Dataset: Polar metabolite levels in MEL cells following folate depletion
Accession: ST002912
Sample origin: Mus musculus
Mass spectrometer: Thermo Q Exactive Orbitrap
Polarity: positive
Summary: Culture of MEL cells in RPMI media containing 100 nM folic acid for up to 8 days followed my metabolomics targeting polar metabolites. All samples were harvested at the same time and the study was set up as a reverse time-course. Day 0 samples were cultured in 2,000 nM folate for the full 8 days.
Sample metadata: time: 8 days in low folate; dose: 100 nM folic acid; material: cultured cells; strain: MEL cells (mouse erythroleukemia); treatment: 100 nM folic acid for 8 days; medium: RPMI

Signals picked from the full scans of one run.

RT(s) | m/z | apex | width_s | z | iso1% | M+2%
478 | 280.102 | 1.3e5 | 14 | - | - | -
478 | 218.113 | 1.1e5 | 23 | - | - | -
478 | 832.113 | 1.0e5 | 16 | - | - | -
478 | 371.113 | 8.5e4 | 13 | - | - | -
478 | 156.987 | 7.9e4 | 48 | - | - | -
478 | 146.118 | 7.9e4 | 16 | - | - | -
478 | 253.129 | 7.7e4 | 10 | - | - | -
478 | 238.128 | 7.3e4 | 12 | - | - | -
478 | 160.153 | 6.8e4 | 23 | - | - | -
478 | 207.124 | 5.9e4 | 42 | - | - | -
480 | 359.204 | 5.6e4 | 21 | - | - | -
481 | 366.133 | 6.9e5 | 12 | 1 | 12 | 2
481 | 246.097 | 4.9e5 | 14 | 1 | 13 | -
481 | 401.114 | 1.7e5 | 21 | 1 | 9 | -
481 | 252.071 | 9.8e4 | 12 | - | - | -
483 | 385.129 | 6.3e5 | 15 | 1 | 18 | -
483 | 266.069 | 2.8e5 | 14 | - | - | -
483 | 214.127 | 6.2e4 | 18 | - | - | -
485 | 234.097 | 2.6e5 | 16 | - | - | -
485 | 89.035 | 1.7e5 | 25 | - | - | -
485 | 192.087 | 9.8e4 | 14 | - | - | -
485 | 177.087 | 6.4e4 | 46 | - | - | -
485 | 274.187 | 6.3e4 | 15 | - | - | -
485 | 160.181 | 6.2e4 | 19 | - | - | -
485 | 288.119 | 5.6e4 | 14 | - | - | -
488 | 170.129 | 7.8e5 | 35 | 1 | 9 | -
488 | 213.123 | 5.3e5 | 67 | - | - | -
488 | 198.089 | 4.4e5 | 14 | - | - | -
488 | 147.022 | 1.9e5 | 32 | - | - | -
488 | 249.108 | 1.4e5 | 16 | - | - | -
488 | 284.135 | 6.8e4 | 17 | - | - | -
488 | 162.998 | 5.4e4 | 42 | - | - | -
491 | 252.054 | 7.2e4 | 15 | - | - | -
492 | 188.035 | 1.3e5 | 12 | - | - | -
492 | 139.018 | 1.1e5 | 60 | - | - | -
492 | 951.155 | 1.1e5 | 21 | - | - | -
492 | 355.234 | 8.9e4 | 16 | - | - | -
495 | 951.044 | 1.8e5 | 21 | - | - | -
495 | 167.057 | 1.3e5 | 14 | - | - | -
495 | 168.049 | 9.1e4 | 14 | - | - | -
495 | 149.027 | 8.3e4 | 12 | - | - | -
495 | 153.051 | 6.3e4 | 51 | - | - | -
496 | 357.213 | 1.4e5 | 37 | - | - | -
497 | 236.150 | 1.6e5 | 18 | - | - | -
497 | 243.108 | 9.5e4 | 21 | - | - | -
499 | 261.108 | 3.8e5 | 12 | 1 | 12 | -
499 | 243.097 | 2.9e5 | 14 | - | - | -
499 | 247.129 | 2.3e5 | 16 | - | - | -
499 | 950.822 | 1.6e5 | 25 | - | - | -
499 | 224.113 | 1.1e5 | 16 | - | - | -
499 | 306.129 | 8.4e4 | 17 | - | - | -
499 | 248.124 | 7.8e4 | 23 | - | - | -
499 | 218.987 | 7.1e4 | 14 | - | - | -
499 | 279.134 | 6.5e4 | 9 | - | - | -
502 | 163.054 | 3.8e5 | 74 | - | - | -
502 | 230.027 | 3.8e5 | 51 | - | - | -
502 | 950.710 | 2.4e5 | 9 | - | - | -
502 | 123.040 | 1.3e5 | 55 | - | - | -
502 | 950.599 | 1.2e5 | 9 | 3 | 155 | -
502 | 384.150 | 1.1e5 | 12 | - | - | -
502 | 406.132 | 8.1e4 | 14 | - | - | -
502 | 246.133 | 7.9e4 | 60 | - | - | -
502 | 822.685 | 7.1e4 | 12 | - | - | -
502 | 148.025 | 7.1e4 | 44 | - | - | -
502 | 380.112 | 6.8e4 | 9 | - | - | -
502 | 245.113 | 6.1e4 | 14 | - | - | -
502 | 245.222 | 6.1e4 | 53 | - | - | -
502 | 227.102 | 5.9e4 | 21 | - | - | -
502 | 272.126 | 5.7e4 | 14 | - | - | -
503 | 256.979 | 1.0e5 | 10 | - | - | -
504 | 203.103 | 6.1e5 | 16 | 1 | 9 | -
504 | 230.042 | 3.3e5 | 14 | - | - | -
504 | 164.995 | 2.1e5 | 14 | - | - | -
504 | 173.021 | 1.8e5 | 12 | - | - | -
504 | 234.997 | 1.1e5 | 12 | - | - | -
504 | 291.021 | 1.1e5 | 12 | - | - | -
504 | 666.131 | 9.7e4 | 14 | - | - | -
504 | 168.077 | 8.7e4 | 23 | - | - | -
504 | 250.051 | 8.0e4 | 22 | - | - | -
504 | 221.113 | 7.6e4 | 14 | - | - | -
504 | 258.073 | 6.9e4 | 7 | - | - | -
504 | 185.092 | 6.2e4 | 18 | - | - | -
504 | 163.133 | 6.2e4 | 53 | - | - | -
506 | 574.094 | 4.9e5 | 18 | 1 | 17 | -
506 | 292.115 | 4.6e5 | 10 | 1 | 12 | -
506 | 181.008 | 1.4e5 | 9 | - | - | -
506 | 98.984 | 8.7e4 | 12 | - | - | -
506 | 285.013 | 8.6e4 | 10 | - | - | -
509 | 276.051 | 4.3e5 | 13 | 1 | 7 | -
509 | 441.155 | 1.6e5 | 14 | 1 | 11 | -
509 | 185.056 | 1.5e5 | 14 | - | - | -
509 | 345.188 | 1.2e5 | 15 | - | - | -
511 | 201.016 | 5.4e5 | 14 | - | - | -
511 | 339.264 | 2.2e5 | 68 | - | - | -
511 | 160.181 | 7.6e4 | 12 | - | - | -
511 | 188.092 | 5.6e4 | 14 | - | - | -
512 | 260.160 | 2.8e5 | 14 | - | - | -
513 | 284.197 | 6.7e5 | 66 | 1 | 14 | -
513 | 247.140 | 4.9e5 | 14 | - | - | -
513 | 106.086 | 3.8e5 | 28 | - | - | -
